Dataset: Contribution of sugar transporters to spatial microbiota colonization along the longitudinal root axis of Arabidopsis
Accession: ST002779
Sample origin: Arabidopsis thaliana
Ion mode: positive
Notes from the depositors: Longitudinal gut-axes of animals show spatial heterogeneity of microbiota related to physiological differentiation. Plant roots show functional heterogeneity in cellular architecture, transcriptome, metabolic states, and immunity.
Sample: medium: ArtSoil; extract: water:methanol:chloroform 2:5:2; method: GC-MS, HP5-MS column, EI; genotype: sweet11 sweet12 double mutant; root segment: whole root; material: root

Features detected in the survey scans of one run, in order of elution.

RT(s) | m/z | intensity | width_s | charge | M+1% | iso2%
894 | 262.0 | 1.3e3 | 2 | - | - | -
894 | 365.1 | 1.2e3 | 2 | 1 | 29 | -
895 | 291.1 | 7.2e3 | 2 | - | - | -
895 | 277.1 | 7.0e3 | 2 | - | - | -
895 | 305.1 | 6.9e3 | 2 | - | - | -
895 | 201.1 | 6.4e3 | 2 | - | - | -
895 | 130.1 | 5.5e3 | 3 | - | - | -
895 | 235.1 | 5.0e3 | 2 | 1 | 21 | 17
895 | 230.1 | 4.9e3 | 2 | - | - | -
895 | 221.1 | 4.1e3 | 3 | 1 | 23 | 19
895 | 231.1 | 3.7e3 | 2 | - | - | -
895 | 101.0 | 3.2e3 | 3 | - | - | -
895 | 214.0 | 3.0e3 | 2 | - | - | -
895 | 234.1 | 2.8e3 | 2 | - | - | -
895 | 203.0 | 2.7e3 | 3 | - | - | -
895 | 274.1 | 2.5e3 | 2 | - | - | -
895 | 175.0 | 2.4e3 | 3 | 1 | 22 | -
895 | 169.0 | 1.9e3 | 3 | - | - | -
895 | 244.1 | 1.9e3 | 2 | - | - | -
895 | 246.1 | 1.7e3 | 2 | - | - | -
895 | 216.1 | 1.6e3 | 2 | - | - | -
895 | 279.1 | 1.5e3 | 2 | - | - | -
895 | 332.1 | 1.5e3 | 2 | - | - | -
895 | 269.0 | 1.5e3 | 3 | - | - | -
895 | 275.0 | 1.4e3 | 2 | - | - | -
895 | 177.0 | 3.1e3 | 2 | - | - | -
895 | 202.1 | 2.8e3 | 3 | - | - | -
895 | 278.1 | 2.3e3 | 2 | - | - | -
895 | 376.1 | 2.1e3 | 2 | - | - | -
895 | 83.0 | 1.9e3 | 3 | - | - | -
895 | 113.0 | 1.6e3 | 2 | - | - | -
895 | 247.0 | 1.3e3 | 3 | - | - | -
895 | 268.1 | 2.8e3 | 3 | - | - | -
895 | 309.1 | 1.4e3 | 3 | - | - | -
897 | 179.0 | 2.3e3 | 2 | - | - | -
897 | 280.1 | 3.7e3 | 2 | - | - | -
898 | 299.2 | 3.0e3 | 2 | - | - | -
901 | 205.1 | 4.3e3 | 3 | - | - | -
901 | 319.1 | 4.1e3 | 2 | - | - | -
901 | 244.0 | 1.8e3 | 2 | - | - | -
901 | 320.1 | 1.4e3 | 3 | - | - | -
904 | 374.1 | 7.3e3 | 2 | 1 | 35 | 16
904 | 188.0 | 1.4e3 | 4 | - | - | -
905 | 333.1 | 4.4e3 | 2 | 1 | 29 | 16
905 | 319.1 | 1.5e3 | 2 | 1 | 31 | 28
905 | 160.0 | 1.4e3 | 3 | - | - | -
906 | 332.1 | 5.5e3 | 2 | - | - | -
907 | 206.0 | 1.4e3 | 3 | - | - | -
907 | 87.0 | 1.8e3 | 5 | - | - | -
908 | 369.1 | 2.8e3 | 3 | - | - | -
908 | 248.9 | 2.6e3 | 2 | - | - | -
908 | 385.0 | 2.3e3 | 2 | - | - | -
908 | 477.0 | 2.3e3 | 2 | 1 | 36 | 17
908 | 250.9 | 2.2e3 | 2 | - | - | -
908 | 339.0 | 2.1e3 | 2 | - | - | -
908 | 285.0 | 1.4e3 | 3 | 1 | 19 | -
908 | 267.0 | 9.9e3 | 2 | 1 | 27 | 18
908 | 326.9 | 9.4e3 | 2 | 1 | 32 | 27
908 | 325.0 | 6.9e3 | 2 | - | - | -
908 | 475.0 | 6.1e3 | 2 | 1 | 51 | -
908 | 417.1 | 6.0e3 | 2 | 1 | 27 | 12
908 | 205.0 | 4.6e3 | 4 | - | - | -
908 | 191.0 | 4.4e3 | 2 | - | - | -
908 | 459.0 | 3.9e3 | 2 | 1 | 43 | -
908 | 533.0 | 3.1e3 | 2 | - | - | -
908 | 279.0 | 2.8e3 | 2 | - | - | -
908 | 534.0 | 1.8e3 | 2 | - | - | -
908 | 487.0 | 1.8e3 | 2 | 1 | 48 | -
908 | 156.0 | 1.6e3 | 2 | - | - | -
908 | 192.0 | 1.3e3 | 3 | - | - | -
908 | 535.0 | 1.3e3 | 2 | 1 | 44 | -
908 | 295.1 | 1.1e4 | 2 | 1 | 33 | 24
908 | 461.0 | 9.2e3 | 2 | 1 | 47 | -
908 | 401.0 | 7.5e3 | 2 | 1 | 39 | 26
908 | 399.0 | 5.8e3 | 2 | - | - | -
908 | 265.0 | 5.4e3 | 2 | 1 | 28 | -
908 | 400.0 | 3.2e3 | 2 | - | - | -
908 | 326.0 | 2.6e3 | 2 | - | - | -
908 | 145.1 | 2.6e3 | 2 | - | - | -
908 | 193.0 | 2.0e3 | 3 | - | - | -
908 | 382.9 | 1.7e3 | 2 | 1 | 38 | -
908 | 322.9 | 1.6e3 | 2 | - | - | -
908 | 413.0 | 1.6e3 | 2 | - | - | -
908 | 517.0 | 1.5e3 | 2 | - | - | -
908 | 162.9 | 1.3e3 | 3 | - | - | -
908 | 370.1 | 1.2e3 | 2 | - | - | -
908 | 462.9 | 3.0e3 | 2 | 1 | 39 | -
908 | 489.0 | 1.9e3 | 2 | - | - | -
910 | 217.1 | 7.3e3 | 3 | 1 | 25 | 17
910 | 361.1 | 2.5e3 | 2 | - | - | -
914 | 88.0 | 1.5e3 | 3 | - | - | -
915 | 331.1 | 1.7e3 | 4 | - | - | -
919 | 292.1 | 1.6e3 | 3 | - | - | -
919 | 333.1 | 1.8e3 | 3 | - | - | -
920 | 319.1 | 2.1e3 | 3 | 1 | 30 | 24
920 | 219.0 | 2.1e3 | 3 | - | - | -
920 | 205.1 | 6.3e3 | 2 | - | - | -
920 | 218.1 | 3.7e3 | 2 | - | - | -
920 | 129.0 | 3.0e3 | 3 | - | - | -
920 | 189.0 | 2.8e3 | 3 | - | - | -
920 | 206.0 | 2.6e3 | 2 | - | - | -
920 | 361.1 | 2.6e3 | 2 | 1 | 36 | 21
920 | 305.0 | 1.7e3 | 3 | 1 | 32 | -
923 | 157.0 | 1.5e3 | 2 | - | - | -
923 | 291.0 | 1.8e3 | 3 | - | - | -
926 | 237.1 | 6.4e3 | 2 | 1 | 25 | -
926 | 203.1 | 2.6e3 | 2 | - | - | -
926 | 382.2 | 2.3e3 | 2 | 1 | 34 | 16
926 | 218.0 | 2.2e3 | 2 | - | - | -
926 | 277.1 | 2.0e3 | 2 | 1 | 30 | -
926 | 193.0 | 1.7e3 | 2 | - | - | -
926 | 221.0 | 1.6e3 | 3 | - | - | -
926 | 348.2 | 3.3e3 | 2 | 1 | 34 | 17
926 | 161.1 | 2.8e3 | 2 | 1 | 16 | -
926 | 175.1 | 2.6e3 | 2 | - | - | -
926 | 423.2 | 2.2e3 | 2 | 1 | 42 | 23
926 | 201.1 | 2.2e3 | 5 | - | - | -
926 | 263.1 | 1.7e3 | 2 | - | - | -
926 | 219.0 | 1.4e3 | 3 | - | - | -
927 | 333.1 | 3.9e3 | 2 | 1 | 24 | 23
927 | 235.1 | 1.9e3 | 2 | - | - | -
927 | 249.0 | 1.3e3 | 2 | - | - | -
927 | 279.1 | 2.0e3 | 3 | - | - | -
928 | 211.0 | 5.3e3 | 2 | 1 | 14 | 18
928 | 243.0 | 2.9e3 | 2 | - | - | -
928 | 340.0 | 2.1e3 | 1 | 1 | 38 | -
930 | 135.0 | 6.2e3 | 2 | 1 | 17 | 9
930 | 417.0 | 1.5e3 | 2 | 1 | 38 | -
930 | 197.0 | 3.8e3 | 3 | - | - | -
930 | 479.1 | 3.1e3 | 2 | - | - | -
930 | 328.9 | 1.5e3 | 3 | 1 | 34 | -
930 | 480.1 | 2.4e3 | 2 | - | - | -
930 | 411.1 | 2.0e3 | 2 | 1 | 32 | 20
931 | 230.1 | 1.7e3 | 1 | - | - | -
931 | 116.0 | 6.0e3 | 2 | - | - | -
931 | 101.0 | 3.4e3 | 3 | - | - | -
931 | 161.0 | 3.3e3 | 2 | 1 | 17 | 29
932 | 286.2 | 7.9e3 | 2 | 1 | 28 | 7
933 | 333.1 | 9.9e3 | 2 | - | - | -
933 | 435.2 | 2.5e3 | 2 | - | - | -
933 | 160.1 | 1.5e3 | 3 | - | - | -
933 | 345.1 | 1.4e3 | 2 | - | - | -
933 | 305.1 | 1.1e4 | 2 | 1 | 32 | -
933 | 103.0 | 7.9e3 | 4 | 1 | 15 | -
933 | 189.0 | 5.3e3 | 2 | - | - | -
933 | 307.1 | 3.8e3 | 2 | 1 | 27 | 14
933 | 129.0 | 3.8e3 | 3 | - | - | -
933 | 334.1 | 3.8e3 | 2 | - | - | -
933 | 204.0 | 3.6e3 | 2 | - | - | -
933 | 191.0 | 3.3e3 | 3 | - | - | -
933 | 433.2 | 3.3e3 | 2 | 1 | 40 | -
933 | 359.1 | 3.2e3 | 2 | 1 | 39 | -
933 | 190.0 | 1.3e3 | 3 | - | - | -
933 | 277.1 | 3.6e3 | 2 | - | - | -
933 | 143.0 | 2.7e3 | 2 | - | - | -
933 | 229.0 | 2.5e3 | 2 | - | - | -
933 | 331.1 | 2.1e3 | 2 | - | - | -
933 | 335.1 | 1.9e3 | 2 | 1 | 31 | -
933 | 291.1 | 1.4e3 | 2 | - | - | -
933 | 157.0 | 3.0e3 | 2 | - | - | -
935 | 297.0 | 1.7e3 | 2 | 1 | 31 | -
935 | 295.1 | 4.1e3 | 2 | - | - | -
935 | 222.0 | 2.4e3 | 2 | - | - | -
935 | 221.1 | 7.9e3 | 2 | - | - | -
935 | 281.0 | 3.8e3 | 3 | - | - | -
935 | 369.0 | 2.0e3 | 2 | - | - | -
935 | 223.0 | 1.4e3 | 2 | - | - | -
935 | 296.0 | 1.5e3 | 2 | - | - | -
935 | 355.0 | 1.3e3 | 2 | - | - | -
935 | 282.0 | 1.2e3 | 2 | - | - | -
936 | 140.0 | 3.6e3 | 2 | - | - | -
938 | 238.1 | 1.6e3 | 2 | - | - | -
938 | 109.1 | 1.0e4 | 2 | - | - | -
938 | 299.2 | 9.5e3 | 2 | 1 | 32 | 10
938 | 85.1 | 8.9e3 | 2 | - | - | -
938 | 227.1 | 8.8e3 | 2 | 1 | 20 | -
938 | 70.1 | 8.3e3 | 2 | - | - | -
938 | 283.2 | 6.5e3 | 2 | 1 | 30 | -
938 | 96.1 | 5.7e3 | 2 | - | - | -
938 | 101.0 | 5.5e3 | 2 | - | - | -
938 | 115.0 | 4.9e3 | 2 | - | - | -
938 | 107.0 | 4.9e3 | 2 | - | - | -
938 | 230.1 | 4.8e3 | 2 | - | - | -
938 | 82.1 | 4.6e3 | 2 | - | - | -
938 | 68.1 | 4.6e3 | 2 | - | - | -
938 | 255.1 | 4.2e3 | 2 | 1 | 28 | -
938 | 91.0 | 3.9e3 | 2 | - | - | -
938 | 86.0 | 3.8e3 | 2 | - | - | -
938 | 123.1 | 3.7e3 | 2 | - | - | -
938 | 153.1 | 2.8e3 | 2 | - | - | -
938 | 106.0 | 2.2e3 | 3 | - | - | -
938 | 137.0 | 2.0e3 | 2 | - | - | -
938 | 231.1 | 2.0e3 | 2 | - | - | -
938 | 163.1 | 1.9e3 | 2 | 1 | 18 | -
938 | 210.1 | 1.8e3 | 1 | - | - | -
938 | 102.0 | 1.7e3 | 2 | - | - | -
938 | 297.1 | 1.7e3 | 2 | 1 | 23 | -
938 | 167.1 | 1.7e3 | 2 | - | - | -
938 | 175.0 | 1.6e3 | 2 | - | - | -
938 | 158.0 | 1.4e3 | 3 | - | - | -
938 | 124.0 | 1.4e3 | 2 | - | - | -
938 | 105.0 | 1.1e4 | 2 | - | - | -
938 | 89.0 | 9.9e3 | 2 | - | - | -
938 | 99.0 | 9.2e3 | 2 | - | - | -
938 | 112.1 | 8.2e3 | 2 | - | - | -
938 | 188.1 | 8.1e3 | 2 | - | - | -
938 | 173.1 | 7.9e3 | 2 | - | - | -
938 | 215.1 | 7.7e3 | 2 | - | - | -
938 | 213.1 | 6.6e3 | 2 | 1 | 21 | -
938 | 199.1 | 6.5e3 | 2 | 1 | 20 | -
938 | 241.1 | 6.5e3 | 2 | 1 | 28 | -
938 | 93.1 | 6.3e3 | 2 | - | - | -
938 | 157.0 | 5.9e3 | 2 | - | - | -
938 | 135.1 | 5.7e3 | 2 | 1 | 17 | -
938 | 174.1 | 5.2e3 | 2 | - | - | -
938 | 195.1 | 5.2e3 | 2 | - | - | -
938 | 121.1 | 5.1e3 | 2 | - | - | -
938 | 327.2 | 4.9e3 | 2 | - | - | -
938 | 154.1 | 4.7e3 | 2 | - | - | -
938 | 125.1 | 4.4e3 | 2 | - | - | -
938 | 87.0 | 3.6e3 | 2 | - | - | -
938 | 182.1 | 3.6e3 | 2 | - | - | -
938 | 361.1 | 3.5e3 | 2 | 1 | 35 | 22
938 | 139.1 | 3.3e3 | 2 | - | - | -
938 | 113.0 | 3.1e3 | 2 | - | - | -
938 | 189.1 | 3.1e3 | 2 | - | - | -
938 | 209.1 | 3.0e3 | 2 | - | - | -
938 | 155.0 | 3.0e3 | 2 | - | - | -
938 | 216.1 | 2.8e3 | 2 | - | - | -
938 | 110.1 | 2.5e3 | 2 | - | - | -
938 | 90.0 | 2.2e3 | 2 | - | - | -
938 | 80.0 | 2.2e3 | 2 | - | - | -
938 | 88.0 | 2.2e3 | 2 | - | - | -
938 | 142.0 | 2.0e3 | 5 | - | - | -
938 | 168.0 | 2.0e3 | 2 | - | - | -
938 | 219.1 | 1.8e3 | 2 | - | - | -
938 | 141.0 | 1.8e3 | 2 | - | - | -
938 | 196.1 | 1.8e3 | 2 | - | - | -
938 | 181.1 | 1.7e3 | 2 | - | - | -
938 | 311.2 | 3.3e3 | 2 | - | - | -
938 | 169.0 | 1.9e3 | 2 | - | - | -
938 | 94.0 | 1.7e3 | 2 | - | - | -
938 | 151.0 | 1.7e3 | 2 | - | - | -
942 | 238.2 | 6.1e3 | 1 | - | - | -
942 | 169.1 | 4.3e3 | 1 | 1 | 18 | -
942 | 205.1 | 3.5e3 | 3 | - | - | -
942 | 155.0 | 2.3e3 | 2 | - | - | -
942 | 239.1 | 1.8e3 | 2 | 1 | 25 | -
942 | 319.1 | 3.8e3 | 2 | - | - | -
942 | 306.1 | 1.6e3 | 2 | - | - | -
942 | 320.1 | 1.6e3 | 2 | - | - | -
942 | 333.1 | 5.6e3 | 2 | 1 | 36 | 17
942 | 292.1 | 5.3e3 | 2 | 1 | 30 | 16
942 | 305.1 | 4.4e3 | 2 | - | - | -
942 | 307.1 | 1.5e3 | 3 | 1 | 34 | 16
943 | 219.0 | 1.4e3 | 3 | - | - | -
944 | 201.1 | 2.1e3 | 2 | - | - | -
944 | 204.1 | 4.1e3 | 3 | - | - | -
944 | 264.0 | 1.5e3 | 1 | - | - | -
944 | 234.0 | 2.1e3 | 2 | - | - | -
950 | 302.0 | 1.3e3 | 2 | 1 | 27 | -
953 | 221.0 | 1.7e3 | 2 | 1 | 24 | -
953 | 128.0 | 1.6e3 | 4 | - | - | -
953 | 355.1 | 1.3e3 | 2 | 1 | 40 | -
953 | 156.1 | 4.0e3 | 2 | - | - | -
953 | 155.1 | 2.1e3 | 2 | - | - | -
953 | 354.1 | 2.8e3 | 2 | - | - | -
956 | 333.1 | 2.1e3 | 2 | - | - | -
956 | 173.0 | 4.8e3 | 3 | - | - | -
956 | 244.0 | 3.5e3 | 2 | - | - | -
956 | 132.0 | 3.2e3 | 3 | - | - | -
956 | 242.0 | 2.0e3 | 2 | - | - | -
956 | 215.0 | 1.2e3 | 2 | - | - | -
956 | 74.1 | 8.4e3 | 3 | - | - | -
956 | 188.0 | 4.0e3 | 3 | - | - | -
956 | 115.0 | 3.1e3 | 3 | - | - | -
956 | 174.0 | 2.8e3 | 3 | - | - | -
956 | 102.0 | 2.5e3 | 3 | - | - | -
956 | 187.0 | 2.4e3 | 3 | - | - | -
956 | 70.0 | 2.1e3 | 4 | - | - | -
956 | 71.0 | 1.5e3 | 4 | - | - | -
956 | 285.0 | 1.4e3 | 3 | - | - | -
956 | 245.0 | 1.3e3 | 3 | - | - | -
957 | 359.1 | 9.6e3 | 2 | 1 | 34 | 19
957 | 374.2 | 7.9e3 | 2 | 1 | 38 | 26
957 | 101.0 | 5.9e3 | 3 | - | - | -
957 | 72.0 | 3.9e3 | 3 | - | - | -
957 | 99.0 | 2.6e3 | 3 | - | - | -
957 | 157.0 | 2.0e3 | 2 | - | - | -
957 | 230.0 | 1.5e3 | 3 | - | - | -
957 | 117.9 | 1.4e3 | 3 | - | - | -
957 | 158.0 | 1.3e3 | 3 | - | - | -
957 | 116.0 | 5.4e3 | 3 | - | - | -
957 | 171.0 | 5.1e3 | 3 | - | - | -
957 | 172.0 | 3.7e3 | 2 | - | - | -
957 | 130.0 | 3.0e3 | 6 | - | - | -
957 | 186.0 | 2.1e3 | 2 | - | - | -
957 | 175.0 | 1.9e3 | 2 | - | - | -
957 | 86.0 | 1.9e3 | 2 | - | - | -
957 | 201.0 | 1.7e3 | 2 | - | - | -
957 | 143.0 | 1.6e3 | 4 | - | - | -
957 | 331.1 | 1.7e3 | 3 | - | - | -
957 | 229.0 | 1.7e3 | 3 | - | - | -
960 | 129.0 | 5.2e3 | 3 | - | - | -
960 | 84.0 | 1.8e3 | 8 | - | - | -
960 | 202.0 | 1.6e3 | 2 | - | - | -
960 | 243.1 | 9.8e3 | 2 | - | - | -
960 | 227.0 | 2.3e3 | 2 | - | - | -
960 | 233.0 | 1.7e3 | 2 | - | - | -
960 | 257.0 | 1.6e3 | 3 | - | - | -
961 | 187.0 | 3.8e3 | 2 | - | - | -
961 | 437.2 | 1.3e3 | 8 | - | - | -
963 | 218.1 | 6.0e3 | 7 | - | - | -
963 | 308.1 | 2.5e3 | 2 | - | - | -
963 | 219.0 | 2.6e3 | 6 | - | - | -
964 | 323.0 | 1.3e3 | 3 | - | - | -
965 | 322.1 | 2.6e3 | 5 | - | - | -
966 | 307.1 | 1.7e3 | 7 | - | - | -
966 | 319.1 | 3.2e3 | 5 | - | - | -
966 | 305.1 | 1.6e3 | 6 | - | - | -
966 | 103.0 | 5.9e3 | 12 | - | - | -
966 | 205.1 | 5.4e3 | 7 | - | - | -
966 | 169.0 | 2.9e3 | 2 | - | - | -
966 | 361.1 | 9.5e3 | 2 | 1 | 34 | 22
966 | 271.1 | 2.1e3 | 2 | 1 | 31 | -
966 | 243.0 | 2.5e3 | 3 | - | - | -
966 | 331.1 | 1.4e3 | 5 | - | - | -
967 | 191.0 | 4.3e3 | 4 | 1 | 24 | -
968 | 206.0 | 1.8e3 | 5 | - | - | -
968 | 85.0 | 3.3e3 | 3 | - | - | -
968 | 96.0 | 1.9e3 | 4 | - | - | -
970 | 327.2 | 1.3e3 | 2 | 1 | 33 | -
974 | 190.0 | 2.0e3 | 1 | - | - | -
974 | 243.1 | 2.8e3 | 2 | - | - | -
974 | 509.2 | 1.4e3 | 2 | 1 | 54 | -
974 | 293.1 | 5.1e3 | 2 | 1 | 28 | -
974 | 134.0 | 3.3e3 | 4 | - | - | -
974 | 143.0 | 3.1e3 | 2 | - | - | -
974 | 190.1 | 2.7e3 | 1 | - | - | -
974 | 441.1 | 2.0e3 | 2 | - | - | -
974 | 456.1 | 1.9e3 | 2 | - | - | -
975 | 103.0 | 1.1e4 | 2 | 1 | 15 | -
975 | 433.2 | 1.1e4 | 2 | 1 | 47 | 20
975 | 367.1 | 1.0e4 | 2 | 1 | 35 | -
975 | 291.1 | 8.3e3 | 2 | - | - | -
975 | 393.2 | 6.5e3 | 2 | 1 | 38 | 27
975 | 189.0 | 3.4e3 | 2 | - | - | -
975 | 292.1 | 3.1e3 | 2 | - | - | -
975 | 206.0 | 2.8e3 | 3 | - | - | -
975 | 230.0 | 2.5e3 | 2 | - | - | -
975 | 161.0 | 2.5e3 | 2 | - | - | -
975 | 150.0 | 2.1e3 | 4 | - | - | -
975 | 203.0 | 2.0e3 | 3 | - | - | -
975 | 135.0 | 1.9e3 | 3 | - | - | -
975 | 215.0 | 1.7e3 | 2 | - | - | -
975 | 231.0 | 1.6e3 | 2 | - | - | -
975 | 317.1 | 1.4e3 | 2 | - | - | -
975 | 81.0 | 1.4e3 | 3 | - | - | -
975 | 406.1 | 1.2e3 | 2 | - | - | -
975 | 205.1 | 8.6e3 | 3 | - | - | -
975 | 507.3 | 4.9e3 | 2 | 1 | 50 | -
975 | 177.0 | 2.5e3 | 2 | - | - | -
975 | 157.0 | 1.7e3 | 2 | - | - | -
975 | 345.0 | 1.5e3 | 2 | 1 | 33 | -
975 | 419.1 | 2.4e3 | 2 | - | - | -
975 | 163.0 | 1.3e3 | 3 | - | - | -
975 | 87.0 | 2.0e3 | 4 | - | - | -
975 | 344.0 | 1.7e3 | 3 | - | - | -
975 | 119.0 | 1.5e3 | 4 | - | - | -
975 | 476.0 | 1.4e3 | 2 | - | - | -
975 | 340.0 | 1.4e3 | 2 | - | - | -
975 | 371.0 | 1.2e3 | 2 | 1 | 26 | -
976 | 339.0 | 3.5e3 | 2 | - | - | -
976 | 280.0 | 1.8e3 | 2 | - | - | -
976 | 322.9 | 1.6e3 | 2 | - | - | -
976 | 413.0 | 1.4e3 | 2 | - | - | -
976 | 252.9 | 1.3e3 | 3 | - | - | -
976 | 401.0 | 1.1e4 | 2 | 1 | 41 | 29
976 | 325.0 | 7.2e3 | 2 | 1 | 31 | -
976 | 505.1 | 6.1e3 | 2 | 1 | 34 | -
976 | 417.1 | 5.6e3 | 2 | 1 | 31 | -
976 | 578.2 | 2.3e3 | 2 | - | - | -
976 | 384.9 | 2.3e3 | 2 | - | - | -
976 | 250.9 | 2.2e3 | 2 | - | - | -
976 | 248.9 | 2.1e3 | 3 | - | - | -
976 | 519.0 | 1.7e3 | 2 | - | - | -
976 | 473.0 | 1.5e3 | 2 | - | - | -
976 | 385.9 | 1.3e3 | 1 | - | - | -
976 | 327.0 | 9.4e3 | 2 | 1 | 31 | 24
976 | 461.0 | 6.0e3 | 2 | 1 | 43 | -
976 | 399.0 | 5.8e3 | 2 | 1 | 39 | -
976 | 369.1 | 4.5e3 | 3 | 1 | 35 | -
976 | 489.1 | 4.0e3 | 2 | 1 | 47 | -
976 | 145.0 | 3.6e3 | 2 | - | - | -
976 | 279.0 | 3.5e3 | 2 | - | - | -
976 | 475.0 | 3.1e3 | 2 | - | - | -
976 | 459.0 | 2.3e3 | 2 | 1 | 44 | -
976 | 537.0 | 1.8e3 | 2 | - | - | -
976 | 579.2 | 1.6e3 | 2 | - | - | -
976 | 491.0 | 1.4e3 | 2 | 1 | 44 | 25
